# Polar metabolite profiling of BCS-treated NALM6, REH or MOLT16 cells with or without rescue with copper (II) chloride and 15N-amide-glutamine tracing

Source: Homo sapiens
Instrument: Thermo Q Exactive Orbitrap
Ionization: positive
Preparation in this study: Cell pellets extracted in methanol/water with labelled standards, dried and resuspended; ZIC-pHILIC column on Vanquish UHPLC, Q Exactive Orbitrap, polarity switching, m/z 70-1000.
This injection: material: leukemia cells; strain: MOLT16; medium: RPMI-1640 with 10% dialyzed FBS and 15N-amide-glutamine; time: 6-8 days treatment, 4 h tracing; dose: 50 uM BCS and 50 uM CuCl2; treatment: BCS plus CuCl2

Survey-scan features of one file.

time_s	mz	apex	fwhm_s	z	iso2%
571	276.070	8.2e5	19	-	-
571	293.097	7.7e5	26	-	-
571	377.086	5.0e5	28	-	-
571	322.075	4.6e5	19	-	-
571	537.043	4.5e5	6	-	-
571	399.011	4.4e5	21	-	-
571	172.061	3.4e5	15	-	-
571	316.063	3.4e5	6	-	-
571	231.061	3.0e5	13	-	-
571	393.102	2.6e5	7	-	-
571	412.088	2.4e5	24	-	-
571	433.107	2.2e5	18	-	-
571	273.071	1.6e5	28	-	-
571	213.087	1.5e5	16	-	-
571	249.071	1.3e5	26	-	-
571	154.080	1.2e5	13	-	-
571	567.051	1.1e5	13	-	-
571	287.086	1.0e5	13	-	-
573	118.079	5.2e5	7	-	-
573	391.097	5.1e5	7	-	-
573	132.054	4.5e5	18	-	-
573	252.107	3.9e5	6	-	-
573	221.077	2.4e5	10	-	-
573	290.097	2.3e5	15	-	-
573	204.044	1.8e5	9	-	-
573	410.072	1.7e5	21	-	-
573	352.086	1.3e5	6	-	-
573	128.071	8.9e4	10	-	-
574	98.047	4.1e5	9	-	-
574	111.079	2.1e5	12	-	-
574	152.034	2.0e5	179	-	-
574	190.050	1.9e5	19	-	-
574	82.053	1.5e5	16	-	-
574	428.082	1.2e5	21	-	-
575	89.071	4.9e5	28	-	-
575	124.124	3.4e5	35	-	-
575	126.088	1.9e5	29	-	-
577	147.077	7.8e5	6	-	-
577	100.112	7.5e5	6	-	-
577	103.058	6.2e5	6	-	-
577	102.068	6.0e5	6	-	-
577	113.107	4.7e5	18	-	-
577	87.055	4.5e5	16	-	-
577	114.092	4.4e5	6	-	-
577	85.028	4.0e5	7	-	-
577	90.091	3.1e5	7	-	-
577	89.055	2.4e5	12	-	-
577	86.060	2.2e5	18	-	-
577	107.066	2.1e5	7	-	-
577	289.102	1.6e5	9	-	-
577	82.065	1.4e5	9	-	-
577	103.051	1.2e5	18	-	-
578	131.034	8.0e5	10	-	-
578	181.090	4.5e5	21	-	-
578	144.982	3.3e5	50	-	-
578	338.118	2.9e5	13	-	-
578	198.052	2.7e5	10	-	-
578	181.097	2.7e5	24	-	-
578	86.096	2.7e5	6	-	-
578	316.040	2.7e5	4	-	-
578	100.087	2.0e5	12	-	-
578	602.027	2.0e5	16	-	-
578	130.057	2.0e5	12	-	-
578	295.112	1.7e5	21	-	-
580	174.076	4.7e5	10	-	-
580	135.081	3.5e5	19	-	-
580	516.152	2.2e5	9	-	-
580	364.103	1.7e5	18	-	-
580	384.113	1.6e5	12	-	-
580	232.093	1.3e5	37	-	-
580	288.195	1.2e5	10	-	-
580	279.091	1.1e5	15	-	-
580	604.061	1.1e5	9	-	-
580	71.073	1.0e5	16	-	-
581	119.082	6.7e5	10	-	-
581	97.064	5.7e5	13	-	-
581	99.068	4.8e5	19	-	-
581	99.092	3.4e5	9	-	-
581	124.071	2.6e5	15	-	-
581	173.140	1.4e5	12	-	-
583	238.045	2.9e5	13	-	-
583	184.090	1.9e5	10	-	-
583	163.133	1.6e5	40	-	-
583	72.081	1.3e5	13	-	-
584	355.067	4.0e5	21	-	-
584	96.044	3.5e5	25	-	-
584	156.042	2.6e5	15	-	-
584	222.029	2.5e5	18	-	-
584	237.108	2.3e5	16	-	-
584	120.102	2.1e5	21	-	-
584	247.139	1.5e5	19	-	-
584	145.050	1.4e5	13	-	-
586	184.067	8.6e5	9	-	-
586	251.185	1.1e5	10	-	-
586	156.066	1.1e5	18	-	-
586	274.092	8.8e4	10	-	-
586	128.071	8.1e4	15	-	-
586	155.011	8.0e4	15	-	-
587	73.076	1.5e5	15	-	-
587	142.061	1.3e5	10	-	-
589	74.024	6.9e5	15	-	-
589	136.061	5.0e5	10	-	-
589	345.104	2.4e5	10	-	-
589	340.026	2.3e5	19	-	-
589	460.203	1.9e5	28	-	-
589	130.159	1.5e5	16	-	-
589	298.095	1.4e5	10	-	-
589	221.085	1.3e5	7	-	-
589	380.166	1.2e5	16	-	-
590	710.113	4.9e5	6	-	-
590	157.061	3.1e5	16	-	-
590	92.047	2.3e5	13	-	-
590	691.133	2.2e5	10	-	-
590	401.138	2.2e5	21	-	-
590	184.008	2.0e5	24	-	-
590	164.085	1.6e5	28	-	-
590	135.042	1.4e5	9	-	-
590	204.044	1.3e5	15	-	-
590	837.140	1.3e5	10	-	-
590	127.039	1.2e5	15	-	-
590	146.981	1.2e5	15	-	-
592	364.123	1.3e5	16	-	-
595	98.984	5.1e5	10	-	-
595	716.153	1.9e5	7	-	-
595	272.999	1.6e5	9	-	-
595	177.033	1.5e5	12	-	-
595	140.011	1.1e5	9	-	-
596	437.091	6.8e5	15	-	-
596	118.079	5.4e5	16	-	-
596	454.118	5.4e5	13	-	-
596	280.135	4.6e5	43	-	-
596	543.027	3.6e5	19	-	-
596	570.128	3.4e5	10	-	-
596	135.081	3.3e5	41	-	-
596	584.144	3.1e5	7	-	-
596	530.056	3.0e5	16	-	-
596	350.087	3.0e5	15	-	-
596	475.048	2.8e5	7	-	-
596	279.081	2.7e5	13	-	-
596	399.249	2.6e5	12	-	-
596	196.061	2.6e5	19	-	-
596	475.094	2.5e5	10	-	-
596	981.138	2.0e5	10	-	-
596	376.025	1.9e5	10	-	-
596	158.165	1.9e5	26	-	-
596	315.079	1.8e5	10	-	-
596	941.148	1.6e5	9	-	-
596	214.033	1.6e5	16	-	-
596	172.072	1.5e5	37	-	-
596	227.066	1.5e5	37	-	-
596	309.078	1.5e5	9	-	-
596	491.090	1.5e5	12	-	-
596	188.056	1.4e5	7	-	-
596	479.075	1.3e5	18	-	-
596	126.266	1.2e5	9	-	-
596	262.091	1.2e5	31	-	-
596	328.123	1.1e5	10	-	-
596	259.113	1.0e5	12	-	-
598	308.089	4.2e5	15	-	-
598	369.052	2.8e5	18	-	-
598	195.003	2.2e5	12	-	-
598	301.052	1.9e5	23	-	-
598	420.318	1.7e5	571	-	-
598	398.081	1.7e5	7	-	-
598	180.066	1.5e5	19	-	-
598	327.007	1.4e5	10	-	-
598	271.103	1.2e5	7	-	-
598	433.108	1.2e5	16	-	-
598	190.050	1.2e5	21	-	-
599	489.114	8.0e5	16	1	-
599	602.156	6.3e5	18	-	-
599	292.113	2.5e5	40	-	-
599	234.097	1.2e5	16	-	-
599	132.102	9.5e4	16	-	-
599	138.091	9.1e4	18	-	-
599	147.092	9.1e4	15	-	-
600	162.055	2.1e5	32	-	-
600	115.123	1.5e5	10	-	-
600	261.107	1.5e5	9	-	-
600	200.184	1.3e5	44	-	-
600	290.240	1.2e5	26	-	-
600	237.164	1.2e5	28	-	-
600	127.106	1.0e5	15	-	-
600	134.071	9.8e4	12	-	-
600	154.134	9.2e4	12	-	-
600	123.092	8.7e4	9	-	-
602	85.040	9.5e5	28	-	-
602	99.055	9.0e5	4	-	-
602	478.084	8.6e5	18	-	-
602	196.120	8.2e5	10	-	-
602	448.047	4.4e5	15	-	-
602	97.064	4.1e5	7	-	-
602	138.103	3.8e5	13	-	-
602	431.071	1.7e5	10	-	-
602	299.036	1.0e5	10	-	-
603	114.066	4.9e5	26	-	-
603	499.063	2.6e5	18	-	-
603	187.024	1.9e5	18	-	-
603	603.159	1.4e5	13	-	-
603	115.087	1.2e5	9	-	-
